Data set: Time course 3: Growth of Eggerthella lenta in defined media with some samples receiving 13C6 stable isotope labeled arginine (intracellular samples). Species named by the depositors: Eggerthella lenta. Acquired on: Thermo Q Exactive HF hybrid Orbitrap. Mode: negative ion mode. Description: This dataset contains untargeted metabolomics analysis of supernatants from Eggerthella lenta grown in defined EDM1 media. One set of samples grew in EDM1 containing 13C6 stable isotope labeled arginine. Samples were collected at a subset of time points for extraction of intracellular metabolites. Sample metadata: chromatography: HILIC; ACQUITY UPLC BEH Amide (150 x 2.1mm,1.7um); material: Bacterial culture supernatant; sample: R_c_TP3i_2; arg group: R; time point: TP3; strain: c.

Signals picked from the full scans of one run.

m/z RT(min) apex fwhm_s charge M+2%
231.9985 2.55 1.8e4 20 - -
238.8584 2.55 1.5e4 26 - -
101.9809 2.55 1.2e4 25 - -
352.8816 2.55 1.2e4 32 - -
131.0350 2.57 1.3e5 3 - -
321.2108 2.57 1.5e4 8 - -
299.8664 2.57 1.2e4 24 - -
134.0140 2.58 2.5e4 5 - -
384.8465 2.58 1.2e4 30 - -
61.9976 2.59 4.3e4 18 - -
133.0121 2.61 7.6e4 3 - -
190.9785 2.61 2.5e4 21 - -
235.9085 2.61 1.3e4 5 - -
104.0209 2.63 9.9e4 3 - -
140.9861 2.63 5.1e4 4 - -
87.0452 2.64 1.5e4 7 - -
214.8205 2.65 1.3e4 11 - -
61.9791 2.67 4.5e4 7 - -
201.9833 2.67 2.2e4 50 - -
230.9600 2.67 2.0e4 7 - -
61.9906 2.67 1.5e4 3 - -
231.8648 2.67 1.4e4 13 - -
155.0020 2.68 1.2e5 10 - -
115.0150 2.69 2.9e4 6 - -
145.0314 2.71 4.4e4 4 - -
87.0088 2.71 4.2e4 4 - -
117.0001 2.71 3.7e4 13 - -
113.0074 2.71 3.5e4 10 - -
191.0734 2.71 2.4e4 4 - -
189.0384 2.71 2.0e4 5 - -
161.0432 2.72 2.8e4 5 - -
233.0454 2.72 2.5e4 6 - -
204.0542 2.72 2.1e4 4 - -
232.0491 2.72 2.0e4 4 - -
160.0471 2.72 1.8e4 5 - -
231.9977 2.72 1.5e4 14 - -
190.9387 2.72 1.5e4 32 - -
214.9372 2.72 1.4e4 10 - -
163.0057 2.72 1.4e4 23 - -
205.0503 2.73 2.9e4 6 - -
140.9861 2.74 5.0e4 13 - -
212.1307 2.74 2.2e4 43 - -
140.9939 2.74 1.4e4 17 - -
91.0194 2.75 5.0e4 12 - -
159.9392 2.75 2.0e4 37 - -
207.0183 2.75 1.5e4 14 - -
160.9356 2.77 5.8e4 42 - -
87.0088 2.77 4.4e4 9 - -
247.0052 2.77 4.2e4 21 - -
103.0246 2.77 3.9e4 18 - -
168.0129 2.77 2.5e4 23 - -
124.9818 2.77 1.7e4 19 - -
102.9336 2.77 1.2e4 21 - -
201.0229 2.77 1.1e4 14 - -
203.0214 2.78 1.2e5 19 - -
90.9874 2.78 4.8e4 4 - -
112.9897 2.78 4.1e4 9 - -
112.9631 2.78 3.0e4 4 - -
175.0205 2.78 2.7e4 14 - -
194.0305 2.78 2.0e4 19 - -
195.0269 2.78 2.0e4 16 - -
143.9327 2.78 1.4e4 26 - -
163.9877 2.78 1.4e4 20 - -
205.0204 2.78 1.3e4 16 - -
273.0017 2.78 1.3e4 16 - -
175.0265 2.78 1.2e4 17 - -
247.0286 2.79 3.8e4 14 - -
131.0136 2.79 3.2e4 17 - -
164.9839 2.79 2.6e4 18 - -
203.0157 2.79 2.5e4 14 - -
60.0138 2.79 2.0e4 26 - -
255.9027 2.79 1.2e4 19 - -
173.0279 2.79 1.1e4 13 - -
249.0212 2.80 9.7e4 14 - -
151.0227 2.80 9.0e4 19 - -
179.0145 2.80 6.4e4 23 - -
138.9876 2.80 5.4e4 32 - -
219.0101 2.80 3.3e4 17 - -
190.9788 2.80 2.3e4 5 - -
88.0089 2.82 1.0e5 29 - -
159.0086 2.82 9.8e4 16 - -
177.0191 2.82 7.1e4 16 - -
150.0264 2.82 4.7e4 17 - -
91.0203 2.82 4.7e4 5 - -
221.0262 2.82 4.5e4 16 - -
195.0114 2.82 2.7e4 20 - -
106.0165 2.82 2.6e4 12 - -
246.0087 2.82 2.3e4 20 - -
130.0172 2.82 2.3e4 18 - -
233.0091 2.82 2.2e4 13 - -
151.0197 2.82 2.0e4 20 - -
210.9897 2.82 1.9e4 22 - -
133.9918 2.82 1.9e4 10 - -
212.1346 2.82 1.8e4 10 - -
228.8839 2.82 1.5e4 23 - -
209.8339 2.82 1.2e4 63 - -
206.0316 2.82 1.1e4 12 - -
134.0143 2.83 1.3e5 24 - -
61.0102 2.83 1.0e5 32 - -
248.0248 2.83 1.0e5 15 - -
90.9883 2.83 5.0e4 5 - -
220.0300 2.83 4.8e4 14 - -
176.0229 2.83 4.8e4 17 - -
161.0071 2.83 3.2e4 17 - -
202.0193 2.83 3.0e4 14 - -
150.0234 2.83 2.1e4 21 - -
219.0335 2.83 2.0e4 14 - -
174.9263 2.83 1.6e4 17 - -
167.0165 2.83 1.6e4 23 - -
114.9899 2.83 1.3e4 42 - -
206.0130 2.83 1.3e4 26 - -
222.0044 2.83 1.2e4 16 - -
207.9947 2.83 1.2e4 16 - -
91.0301 2.83 1.2e4 59 - -
165.9292 2.83 1.1e4 8 - -
178.0182 2.84 4.7e4 23 - -
202.9982 2.84 4.0e4 30 - -
84.0092 2.84 3.2e4 58 - -
218.0138 2.84 1.4e4 19 - -
190.9177 2.84 1.3e4 7 - -
202.0018 2.84 1.2e4 20 - -
174.0242 2.86 2.8e4 16 - -
131.0194 2.86 2.6e4 17 - -
90.9875 2.87 5.2e4 19 - -
61.9792 2.87 4.9e4 23 - -
212.0175 2.87 2.4e4 47 - -
246.0262 2.87 1.7e4 13 - -
222.0255 2.87 1.6e4 18 - -
150.0021 2.87 1.5e4 37 - -
231.8659 2.87 1.3e4 39 - -
158.0122 2.88 7.3e4 17 - -
196.0079 2.88 6.3e4 22 - -
205.8398 2.88 3.5e4 103 - -
207.8369 2.88 3.2e4 45 - -
91.0083 2.88 1.9e4 4 - -
203.0927 2.88 1.6e4 13 - -
223.0218 2.88 1.6e4 17 - -
469.7819 2.88 1.4e4 71 - -
104.9972 2.88 1.1e4 14 - -
107.0129 2.89 4.1e4 33 - -
157.0158 2.89 2.2e4 19 - -
160.0108 2.89 1.5e4 19 - -
112.9810 2.89 1.5e4 14 - -
232.0127 2.89 1.5e4 16 - -
237.9162 2.89 1.3e4 29 - -
283.9105 2.89 1.2e4 19 - -
238.9124 2.90 3.4e4 29 - -
184.9932 2.90 1.6e4 19 - -
202.0250 2.90 1.2e4 18 - -
91.0003 2.92 1.6e4 13 - -
112.9631 2.94 3.4e4 22 - -
207.0098 2.94 1.8e4 20 - -
146.9057 2.94 1.8e4 42 - -
136.8945 2.94 1.2e4 21 - -
212.0866 2.94 1.2e4 5 - -
276.0184 2.94 1.2e4 33 - -
273.8823 2.94 1.1e4 55 - -
178.0510 2.96 1.9e4 14 - -
136.8945 2.98 1.4e4 9 - -
350.8685 2.98 1.1e4 65 - -
263.8526 2.99 2.9e4 49 - -
137.9912 2.99 1.5e4 33 - -
385.8336 2.99 1.2e4 22 - -
136.9914 3.04 1.4e4 7 - -
190.0545 3.07 2.2e4 12 - -
91.0071 3.07 1.8e4 17 - -
112.9908 3.07 1.6e4 4 - -
214.9365 3.11 1.6e4 28 - -
152.0008 3.12 2.1e4 19 - -
146.9413 3.12 1.6e4 4 - -
299.8292 3.12 1.2e4 34 - -
105.0173 3.16 1.6e5 10 - -
148.0616 3.16 2.3e4 13 - -
91.0004 3.16 2.0e4 17 - -
260.9164 3.16 1.5e4 41 - -
301.8263 3.16 1.2e4 39 - -
191.0562 3.17 2.0e4 5 - -
264.9475 3.21 1.2e4 39 - -
146.9710 3.23 1.3e4 14 - -
212.0860 3.23 1.3e4 8 - -
132.0158 3.25 5.4e4 6 - -
190.9184 3.25 1.4e4 14 - -
231.9988 3.25 1.1e4 18 - -
140.9861 3.26 6.2e4 22 - -
112.9809 3.26 1.4e4 13 - -
118.9268 3.26 1.2e4 83 - -
186.9057 3.26 1.1e4 42 - -
112.9642 3.27 3.0e4 21 - -
187.8139 3.30 1.4e4 23 - -
136.8945 3.31 1.2e4 17 - -
112.9627 3.32 2.5e4 14 - -
117.9191 3.32 1.4e4 103 - -
214.8212 3.34 1.8e4 27 - -
150.0020 3.34 1.1e4 18 - -
212.0856 3.35 1.3e4 27 - -
190.9387 3.35 1.2e4 14 - -
171.0430 3.36 3.5e4 6 - -
91.0057 3.36 3.3e4 5 - -
177.9032 3.36 1.2e4 41 - -
91.0195 3.37 4.9e4 7 - -
